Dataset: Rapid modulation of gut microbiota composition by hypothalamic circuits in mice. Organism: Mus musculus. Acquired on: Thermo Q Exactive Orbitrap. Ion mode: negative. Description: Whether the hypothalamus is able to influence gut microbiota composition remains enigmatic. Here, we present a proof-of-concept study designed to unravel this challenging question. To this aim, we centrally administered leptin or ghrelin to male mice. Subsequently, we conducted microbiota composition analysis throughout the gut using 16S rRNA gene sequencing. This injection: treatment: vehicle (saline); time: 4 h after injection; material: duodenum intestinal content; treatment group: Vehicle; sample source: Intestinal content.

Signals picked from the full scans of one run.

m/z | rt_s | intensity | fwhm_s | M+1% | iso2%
209.9198 | 1102 | 4.5e4 | 64 | - | -
467.3013 | 1102 | 4.4e4 | 80 | - | -
343.8940 | 1102 | 4.1e4 | 32 | - | -
144.9246 | 1102 | 2.9e4 | 26 | - | -
246.1461 | 1106 | 1.1e5 | 16 | - | -
140.0131 | 1106 | 3.7e4 | 19 | - | -
236.9537 | 1106 | 3.6e4 | 45 | - | -
310.9318 | 1109 | 6.1e4 | 42 | - | -
135.9722 | 1109 | 4.4e4 | 54 | - | -
159.9874 | 1109 | 2.9e4 | 26 | - | -
209.9496 | 1115 | 6.2e4 | 177 | - | -
163.0412 | 1115 | 5.5e4 | 167 | - | -
208.0834 | 1115 | 5.1e4 | 35 | - | -
91.0278 | 1118 | 4.0e5 | 19 | - | -
165.0568 | 1118 | 3.8e4 | 29 | - | -
68.9958 | 1122 | 3.5e5 | 38 | - | -
74.0249 | 1122 | 3.9e4 | 58 | - | -
181.0378 | 1122 | 3.1e4 | 16 | - | -
228.9992 | 1125 | 2.0e5 | 38 | - | -
92.0351 | 1125 | 9.4e4 | 855 | - | -
185.8460 | 1125 | 3.3e4 | 16 | - | -
176.8443 | 1128 | 3.7e4 | 22 | - | -
182.8976 | 1128 | 3.6e4 | 61 | - | -
182.9974 | 1131 | 1.1e5 | 42 | - | -
136.9111 | 1131 | 4.5e4 | 109 | - | -
299.9189 | 1131 | 4.3e4 | 29 | - | -
159.9731 | 1134 | 8.9e4 | 221 | - | -
194.0829 | 1134 | 4.8e4 | 48 | - | -
137.0468 | 1134 | 4.7e4 | 42 | - | -
114.9912 | 1134 | 3.7e4 | 32 | - | -
255.9219 | 1134 | 3.2e4 | 19 | - | -
179.9038 | 1141 | 2.5e4 | 26 | - | -
73.9707 | 1144 | 4.7e4 | 100 | - | -
162.0784 | 1144 | 4.6e4 | 90 | - | -
103.0048 | 1144 | 4.2e4 | 38 | - | -
174.0029 | 1147 | 3.1e5 | 142 | - | -
148.0450 | 1147 | 1.6e5 | 80 | - | -
182.9974 | 1147 | 1.0e5 | 90 | - | -
94.9726 | 1147 | 7.6e4 | 684 | - | -
82.9466 | 1147 | 5.5e4 | 119 | - | -
264.9341 | 1147 | 3.8e4 | 51 | - | -
91.0282 | 1150 | 3.4e5 | 22 | - | -
68.9958 | 1150 | 3.2e5 | 22 | - | -
83.0256 | 1150 | 1.7e5 | 67 | - | -
91.0200 | 1150 | 7.9e4 | 29 | - | -
316.9481 | 1150 | 3.5e4 | 112 | - | -
90.9812 | 1154 | 4.8e5 | 61 | - | -
90.9876 | 1154 | 7.3e4 | 35 | - | -
313.0984 | 1154 | 6.3e4 | 447 | - | -
178.0520 | 1154 | 6.1e4 | 29 | - | -
136.0357 | 1154 | 4.2e4 | 87 | - | -
236.0054 | 1154 | 4.1e4 | 74 | - | -
200.0935 | 1154 | 3.3e4 | 26 | - | -
173.0576 | 1154 | 2.9e4 | 29 | - | -
271.2275 | 1154 | 2.8e4 | 19 | - | -
170.8342 | 1157 | 6.3e5 | 19 | 8 | 42
168.8372 | 1157 | 4.7e5 | 19 | - | -
197.8528 | 1157 | 2.5e5 | 19 | - | -
195.8559 | 1157 | 2.3e5 | 23 | - | -
174.8298 | 1157 | 1.2e5 | 23 | - | -
199.8508 | 1157 | 1.1e5 | 23 | - | -
131.0726 | 1157 | 8.7e4 | 367 | - | -
146.9841 | 1157 | 7.9e4 | 147 | - | -
188.8955 | 1157 | 7.5e4 | 61 | - | -
201.8486 | 1157 | 6.6e4 | 16 | - | -
239.9041 | 1157 | 5.6e4 | 71 | - | -
265.9505 | 1157 | 5.6e4 | 39 | - | -
176.8271 | 1157 | 5.2e4 | 16 | - | -
82.9465 | 1157 | 5.2e4 | 32 | - | -
88.0045 | 1157 | 4.8e4 | 26 | - | -
209.9199 | 1157 | 4.1e4 | 42 | - | -
139.0049 | 1160 | 4.8e4 | 90 | - | -
152.9971 | 1160 | 3.2e4 | 80 | - | -
241.8992 | 1163 | 5.5e5 | 103 | - | -
257.8193 | 1163 | 4.7e5 | 13 | - | -
255.8221 | 1163 | 4.2e5 | 13 | - | -
161.8768 | 1163 | 4.2e5 | 154 | - | -
243.8993 | 1163 | 3.2e5 | 61 | - | -
141.8690 | 1163 | 2.2e5 | 154 | - | -
186.8984 | 1163 | 2.1e5 | 132 | - | -
197.8086 | 1163 | 1.5e5 | 16 | - | -
259.8158 | 1163 | 1.2e5 | 13 | - | -
168.8881 | 1163 | 1.2e5 | 68 | - | -
195.8116 | 1163 | 1.1e5 | 16 | - | -
514.2836 | 1163 | 9.4e4 | 23 | - | -
235.9263 | 1163 | 8.6e4 | 58 | - | -
219.8460 | 1163 | 3.8e4 | 19 | - | -
75.0090 | 1166 | 6.5e5 | 148 | - | -
245.8948 | 1166 | 1.4e5 | 48 | - | -
143.0361 | 1166 | 1.4e5 | 68 | - | -
117.0571 | 1166 | 7.3e4 | 460 | - | -
183.8492 | 1166 | 7.1e4 | 138 | - | -
265.8772 | 1166 | 3.2e4 | 45 | - | -
185.8665 | 1170 | 4.9e5 | 138 | - | -
68.9958 | 1170 | 3.2e5 | 23 | - | -
102.0205 | 1170 | 2.0e5 | 13 | - | -
215.8809 | 1170 | 9.1e4 | 103 | - | -
91.9911 | 1170 | 8.4e4 | 77 | - | -
135.0519 | 1170 | 5.7e4 | 26 | - | -
159.0310 | 1170 | 4.7e4 | 35 | - | -
146.9245 | 1170 | 4.6e4 | 132 | - | -
187.1096 | 1170 | 4.2e4 | 119 | - | -
128.8793 | 1170 | 4.1e4 | 51 | - | -
145.9509 | 1173 | 6.5e4 | 199 | - | -
146.9732 | 1173 | 5.9e4 | 45 | - | -
157.8844 | 1173 | 5.6e4 | 84 | - | -
187.8732 | 1173 | 5.0e4 | 90 | - | -
170.8850 | 1173 | 4.2e4 | 77 | - | -
159.0675 | 1173 | 3.3e4 | 35 | - | -
73.0297 | 1173 | 2.8e4 | 26 | - | -
96.0100 | 1176 | 5.7e4 | 36 | - | -
118.0241 | 1176 | 5.1e4 | 16 | - | -
91.0272 | 1179 | 4.0e5 | 32 | - | -
212.8853 | 1179 | 2.1e5 | 125 | - | -
158.9796 | 1179 | 9.9e4 | 42 | - | -
189.8659 | 1179 | 8.5e4 | 26 | - | -
182.9803 | 1179 | 8.3e4 | 84 | - | -
124.9852 | 1179 | 7.4e4 | 158 | - | -
238.9320 | 1179 | 5.9e4 | 90 | - | -
159.9663 | 1179 | 5.6e4 | 218 | - | -
124.8923 | 1179 | 4.9e4 | 97 | - | -
181.0377 | 1179 | 3.6e4 | 42 | - | -
154.9294 | 1179 | 3.0e4 | 19 | - | -
135.9220 | 1179 | 2.9e4 | 36 | - | -
122.8956 | 1183 | 1.6e5 | 113 | - | -
83.0256 | 1183 | 1.3e5 | 23 | - | -
189.8706 | 1183 | 4.0e4 | 32 | - | -
156.0677 | 1183 | 3.7e4 | 84 | - | -
88.0046 | 1186 | 4.6e4 | 32 | - | -
132.0679 | 1186 | 3.8e4 | 29 | - | -
157.0378 | 1186 | 3.4e4 | 29 | - | -
231.9438 | 1189 | 1.2e5 | 87 | - | -
190.8594 | 1189 | 1.2e5 | 113 | - | -
226.9095 | 1189 | 4.9e4 | 26 | - | -
191.8628 | 1189 | 4.4e4 | 100 | - | -
170.9453 | 1192 | 4.3e4 | 244 | - | -
248.8872 | 1192 | 3.8e4 | 148 | - | -
192.0675 | 1196 | 5.3e4 | 97 | - | -
142.9829 | 1199 | 5.2e4 | 55 | - | -
316.9213 | 1199 | 4.9e4 | 103 | - | -
84.9437 | 1199 | 4.8e4 | 238 | - | -
185.0938 | 1199 | 3.6e4 | 29 | - | -
154.9973 | 1199 | 3.5e4 | 23 | - | -
68.9958 | 1202 | 3.5e5 | 55 | - | -
90.9938 | 1202 | 1.4e5 | 39 | - | -
213.9113 | 1202 | 6.8e4 | 84 | - | -
88.9886 | 1202 | 6.2e4 | 93 | - | -
182.8975 | 1202 | 5.6e4 | 32 | - | -
453.3049 | 1202 | 5.1e4 | 90 | - | -
173.9664 | 1202 | 4.4e4 | 35 | - | -
292.9865 | 1202 | 3.8e4 | 84 | - | -
192.0343 | 1202 | 3.8e4 | 45 | - | -
159.9873 | 1202 | 3.5e4 | 71 | - | -
187.9425 | 1205 | 2.9e4 | 29 | - | -
142.9973 | 1209 | 3.3e4 | 39 | - | -
75.0090 | 1212 | 5.8e5 | 45 | - | -
83.0256 | 1212 | 1.5e5 | 186 | - | -
178.0518 | 1212 | 4.5e4 | 23 | - | -
130.9935 | 1212 | 3.9e4 | 55 | - | -
172.8311 | 1212 | 3.3e4 | 35 | - | -
451.2697 | 1212 | 3.1e4 | 32 | - | -
255.2328 | 1212 | 2.9e4 | 29 | - | -
240.9023 | 1215 | 8.2e4 | 13 | - | -
327.0948 | 1215 | 3.8e4 | 55 | - | -
213.8839 | 1218 | 1.1e5 | 26 | - | -
186.8649 | 1218 | 1.1e5 | 23 | - | -
235.9265 | 1218 | 3.4e4 | 35 | - | -
257.9190 | 1218 | 3.0e4 | 26 | - | -
312.0949 | 1221 | 4.4e5 | 974 | - | -
189.9324 | 1221 | 1.7e5 | 23 | - | -
145.9430 | 1221 | 4.8e4 | 23 | - | -
138.8613 | 1221 | 3.8e4 | 16 | - | -
181.9185 | 1225 | 1.0e5 | 55 | - | -
224.0781 | 1225 | 6.1e4 | 39 | - | -
198.9082 | 1225 | 4.7e4 | 48 | - | -
135.9722 | 1225 | 3.4e4 | 26 | - | -
91.0276 | 1228 | 4.8e5 | 35 | - | -
164.9283 | 1228 | 1.9e5 | 58 | - | -
286.9695 | 1228 | 8.4e4 | 29 | - | -
320.8864 | 1228 | 7.8e4 | 42 | - | -
321.9042 | 1228 | 6.8e4 | 32 | - | -
232.9150 | 1228 | 6.7e4 | 55 | - | -
325.2387 | 1228 | 4.8e4 | 199 | - | -
136.0357 | 1228 | 4.1e4 | 99 | - | -
73.9707 | 1228 | 4.1e4 | 61 | - | -
220.9627 | 1228 | 4.0e4 | 23 | - | -
234.9120 | 1228 | 3.3e4 | 29 | - | -
174.0418 | 1228 | 3.3e4 | 32 | - | -
205.0359 | 1228 | 2.9e4 | 48 | - | -
242.9436 | 1231 | 3.9e5 | 42 | - | -
208.9368 | 1231 | 2.1e5 | 55 | - | -
304.9141 | 1231 | 2.0e5 | 29 | - | -
259.9335 | 1231 | 1.6e5 | 48 | - | -
218.9828 | 1231 | 1.5e5 | 51 | - | -
310.9311 | 1231 | 1.5e5 | 58 | - | -
303.0834 | 1231 | 1.4e5 | 174 | - | -
92.0107 | 1231 | 9.3e4 | 35 | - | -
276.9238 | 1231 | 8.3e4 | 26 | - | -
210.9322 | 1231 | 7.4e4 | 26 | - | -
98.0256 | 1231 | 5.2e4 | 45 | - | -
112.9885 | 1231 | 4.5e4 | 38 | - | -
440.8890 | 1231 | 4.5e4 | 22 | - | -
249.9049 | 1231 | 4.5e4 | 58 | - | -
180.0673 | 1231 | 4.2e4 | 35 | - | -
191.9471 | 1234 | 4.4e5 | 51 | - | -
225.9270 | 1234 | 2.8e5 | 61 | - | -
372.9014 | 1234 | 8.5e4 | 42 | - | -
166.9254 | 1234 | 7.1e4 | 35 | - | -
178.9498 | 1234 | 6.2e4 | 45 | - | -
327.9212 | 1234 | 5.4e4 | 61 | - | -
152.9971 | 1234 | 4.8e4 | 61 | - | -
281.2483 | 1234 | 4.6e4 | 42 | - | -
194.0830 | 1234 | 4.0e4 | 74 | - | -
209.9196 | 1234 | 3.4e4 | 32 | - | -
310.8578 | 1234 | 2.6e4 | 26 | - | -
188.9726 | 1237 | 4.0e4 | 39 | - | -
160.0415 | 1237 | 3.8e4 | 35 | - | -
337.8765 | 1237 | 3.6e4 | 35 | - | -
303.9597 | 1241 | 3.8e4 | 42 | - | -
176.9613 | 1241 | 3.4e4 | 35 | - | -
162.0785 | 1241 | 2.8e4 | 45 | - | -
107.9951 | 1244 | 6.8e4 | 116 | - | -
127.0050 | 1244 | 3.8e4 | 90 | - | -
141.0319 | 1244 | 3.4e4 | 29 | - | -
153.0317 | 1244 | 2.9e4 | 42 | - | -
182.9796 | 1247 | 6.8e4 | 42 | - | -
126.0210 | 1250 | 5.1e4 | 83 | - | -
146.9246 | 1250 | 4.9e4 | 58 | - | -
248.0780 | 1250 | 4.2e4 | 22 | - | -
378.9188 | 1250 | 3.8e4 | 29 | - | -
311.2229 | 1250 | 3.6e4 | 61 | - | -
182.8975 | 1250 | 3.4e4 | 26 | - | -
172.0625 | 1250 | 2.9e4 | 26 | - | -
90.9822 | 1254 | 2.0e5 | 26 | - | -
182.9989 | 1254 | 9.1e4 | 26 | - | -
229.0061 | 1254 | 8.2e4 | 145 | - | -
115.0162 | 1254 | 5.3e4 | 264 | - | -
159.0674 | 1254 | 5.0e4 | 122 | - | -
114.0208 | 1254 | 3.8e4 | 32 | - | -
236.9536 | 1254 | 3.1e4 | 22 | - | -
91.0277 | 1257 | 4.5e5 | 26 | - | -
68.9958 | 1257 | 3.3e5 | 22 | - | -
289.0676 | 1257 | 7.3e4 | 61 | - | -
164.9581 | 1257 | 5.1e4 | 74 | - | -
139.0049 | 1257 | 4.7e4 | 125 | - | -
304.2361 | 1257 | 3.7e4 | 61 | - | -
151.0411 | 1257 | 3.7e4 | 29 | - | -
271.2275 | 1257 | 3.2e4 | 38 | - | -
66.0098 | 1260 | 8.8e4 | 154 | - | -
228.0647 | 1260 | 5.9e4 | 99 | - | -
90.9956 | 1263 | 1.7e5 | 42 | - | -
155.0473 | 1263 | 3.6e4 | 29 | - | -
235.9266 | 1263 | 2.9e4 | 22 | - | -
144.9246 | 1266 | 3.5e4 | 45 | - | -
103.0410 | 1270 | 1.3e5 | 459 | - | -
128.8793 | 1270 | 5.1e4 | 83 | - | -
171.0074 | 1270 | 3.2e4 | 16 | - | -
90.9866 | 1273 | 7.5e4 | 100 | - | -
197.8085 | 1276 | 2.3e5 | 22 | - | -
166.8341 | 1276 | 2.2e5 | 35 | - | -
102.0206 | 1276 | 2.0e5 | 16 | - | -
195.8116 | 1276 | 1.9e5 | 16 | - | -
199.8058 | 1276 | 7.4e4 | 19 | - | -
181.9481 | 1276 | 6.0e4 | 116 | - | -
163.0412 | 1276 | 5.4e4 | 99 | - | -
201.1251 | 1276 | 5.4e4 | 93 | - | -
165.8377 | 1276 | 4.1e4 | 64 | - | -
105.0205 | 1279 | 6.9e5 | 32 | - | -
90.9811 | 1279 | 4.6e5 | 103 | - | -
178.0519 | 1279 | 4.5e4 | 77 | - | -
130.9935 | 1279 | 4.4e4 | 38 | - | -
172.8311 | 1282 | 9.8e4 | 58 | - | -
73.9708 | 1282 | 4.1e4 | 80 | - | -
316.8753 | 1282 | 3.4e4 | 29 | - | -
205.0359 | 1282 | 3.0e4 | 26 | - | -
118.9053 | 1286 | 5.8e4 | 405 | - | -
240.9024 | 1286 | 2.8e4 | 19 | - | -
90.9811 | 1289 | 4.6e5 | 10 | - | -
170.8342 | 1289 | 1.9e5 | 45 | - | -
168.8372 | 1289 | 1.3e5 | 55 | - | -
197.8529 | 1289 | 9.7e4 | 64 | - | -
195.8559 | 1289 | 7.5e4 | 58 | - | -
265.9505 | 1289 | 6.8e4 | 189 | - | -
238.9319 | 1289 | 4.8e4 | 61 | - | -
320.8867 | 1289 | 4.7e4 | 19 | - | -
62.9854 | 1289 | 3.8e4 | 141 | - | -
174.8299 | 1289 | 3.5e4 | 29 | - | -
265.8771 | 1289 | 3.5e4 | 32 | - | -
91.0271 | 1292 | 4.0e5 | 32 | - | -
91.0197 | 1292 | 8.4e4 | 100 | - | -
146.9733 | 1292 | 6.3e4 | 209 | - | -
159.9664 | 1292 | 5.8e4 | 39 | - | -
194.0830 | 1292 | 4.3e4 | 35 | - | -
325.2385 | 1292 | 3.8e4 | 35 | - | -
162.0500 | 1292 | 3.4e4 | 35 | - | -
68.9958 | 1295 | 3.6e5 | 35 | - | -
137.0368 | 1295 | 4.7e4 | 167 | - | -
172.9422 | 1295 | 4.7e4 | 42 | - | -
158.0469 | 1295 | 4.2e4 | 45 | - | -
199.8505 | 1295 | 3.8e4 | 51 | - | -
182.9803 | 1298 | 8.9e4 | 38 | - | -
346.0561 | 1298 | 4.3e4 | 26 | - | -
260.9159 | 1298 | 4.2e4 | 38 | - | -
154.9294 | 1298 | 3.0e4 | 35 | - | -
92.9754 | 1302 | 2.1e5 | 515 | - | -
181.9385 | 1302 | 6.9e4 | 74 | - | -
209.9197 | 1302 | 4.9e4 | 48 | - | -
123.0628 | 1302 | 4.5e4 | 51 | - | -
304.2362 | 1302 | 4.2e4 | 52 | - | -
90.9729 | 1302 | 3.5e4 | 26 | - | -
63.9926 | 1305 | 7.4e4 | 32 | - | -
467.3015 | 1305 | 5.1e4 | 228 | - | -
235.9265 | 1305 | 4.2e4 | 22 | - | -
453.3041 | 1305 | 3.2e4 | 42 | - | -
152.9971 | 1305 | 2.8e4 | 29 | - | -
453.2858 | 1308 | 9.9e4 | 26 | - | -
113.0563 | 1308 | 5.5e4 | 26 | - | -
185.0575 | 1308 | 3.9e4 | 96 | - | -
129.0325 | 1308 | 3.1e4 | 26 | - | -
269.0879 | 1308 | 2.9e4 | 32 | - | -
68.9958 | 1311 | 3.4e5 | 32 | - | -
162.9835 | 1311 | 5.4e4 | 353 | - | -
93.0105 | 1311 | 4.9e4 | 38 | - | -
91.0284 | 1314 | 3.7e5 | 29 | - | -
98.0255 | 1314 | 4.2e4 | 32 | - | -
154.9974 | 1314 | 3.5e4 | 22 | - | -
141.8690 | 1318 | 2.5e5 | 90 | - | -
137.0467 | 1318 | 6.4e4 | 106 | - | -
151.0624 | 1318 | 4.3e4 | 100 | - | -
376.2787 | 1318 | 2.9e4 | 29 | - | -
173.0829 | 1318 | 2.8e4 | 26 | - | -
281.2488 | 1318 | 2.6e4 | 29 | - | -
91.0278 | 1321 | 4.9e5 | 77 | - | -
187.0985 | 1321 | 7.0e4 | 112 | - | -
159.0786 | 1321 | 4.7e4 | 32 | - | -
189.0414 | 1321 | 4.6e4 | 71 | - | -
187.9351 | 1321 | 4.2e4 | 64 | - | -
181.0378 | 1321 | 3.7e4 | 13 | - | -
90.9806 | 1324 | 4.0e5 | 23 | - | -
159.9663 | 1324 | 4.5e4 | 23 | - | -
157.0376 | 1324 | 3.7e4 | 26 | - | -
164.9485 | 1324 | 3.5e4 | 26 | - | -
160.0625 | 1324 | 3.5e4 | 26 | - | -
161.0466 | 1327 | 4.5e5 | 498 | - | -
92.0107 | 1327 | 1.1e5 | 116 | - | -
275.9060 | 1327 | 8.2e4 | 164 | - | -
129.0326 | 1327 | 4.1e4 | 39 | - | -
104.0363 | 1331 | 6.2e4 | 90 | - | -
163.9299 | 1331 | 4.5e4 | 39 | - | -
92.9287 | 1334 | 7.1e4 | 189 | - | -
187.8532 | 1334 | 6.8e4 | 29 | - | -
235.9264 | 1334 | 5.0e4 | 32 | - | -
164.9581 | 1334 | 4.7e4 | 52 | - | -
135.0520 | 1334 | 3.7e4 | 26 | - | -
138.8615 | 1334 | 3.5e4 | 23 | - | -
144.0465 | 1334 | 3.2e4 | 39 | - | -
267.0717 | 1334 | 2.7e4 | 16 | - | -
91.0278 | 1337 | 4.4e5 | 23 | - | -
170.8850 | 1337 | 3.5e4 | 109 | - | -
286.9696 | 1337 | 3.0e4 | 29 | - | -
188.9501 | 1340 | 9.4e4 | 100 | - | -
126.8822 | 1340 | 7.4e4 | 199 | - | -
326.9036 | 1340 | 6.6e4 | 312 | - | -
173.9664 | 1340 | 5.4e4 | 55 | - | -
162.0499 | 1340 | 5.2e4 | 55 | - | -
189.8543 | 1340 | 5.2e4 | 23 | - | -
191.9294 | 1340 | 4.0e4 | 42 | - | -
316.9479 | 1340 | 2.7e4 | 45 | - | -
136.0357 | 1344 | 6.7e4 | 148 | - | -
187.8730 | 1344 | 6.3e4 | 36 | - | -
265.8771 | 1344 | 4.7e4 | 87 | - | -
132.0679 | 1344 | 3.7e4 | 42 | - | -
91.0357 | 1344 | 3.6e4 | 36 | - | -
114.0208 | 1344 | 3.2e4 | 58 | - | -
153.0316 | 1347 | 3.1e4 | 38 | - | -
157.0129 | 1350 | 3.2e5 | 421 | - | -
90.9939 | 1350 | 1.5e5 | 19 | - | -
91.9909 | 1350 | 8.0e4 | 161 | - | -
224.9998 | 1350 | 6.7e4 | 48 | - | -
136.9110 | 1350 | 5.3e4 | 80 | - | -
116.9085 | 1350 | 5.1e4 | 77 | - | -
216.8848 | 1350 | 4.7e4 | 45 | - | -
159.9874 | 1350 | 4.4e4 | 55 | - | -
114.9910 | 1350 | 4.1e4 | 26 | - | -
75.0090 | 1353 | 5.8e5 | 444 | - | -
90.9805 | 1353 | 3.8e5 | 45 | - | -
170.8718 | 1353 | 1.8e5 | 109 | - | -
224.9092 | 1353 | 1.2e5 | 109 | - | -
191.8627 | 1353 | 4.9e4 | 148 | - | -
90.9812 | 1356 | 4.6e5 | 45 | - | -
188.9339 | 1356 | 6.5e4 | 196 | - | -
185.0939 | 1356 | 5.0e4 | 68 | - | -
126.0210 | 1356 | 5.0e4 | 174 | - | -
73.0296 | 1356 | 4.0e4 | 35 | - | -
151.0273 | 1360 | 1.5e5 | 289 | - | -
88.0046 | 1360 | 5.2e4 | 45 | - | -
182.8975 | 1360 | 5.0e4 | 87 | - | -
197.8086 | 1363 | 2.0e5 | 22 | - | -
195.8116 | 1363 | 1.7e5 | 22 | - | -
199.8057 | 1363 | 8.8e4 | 51 | - | -
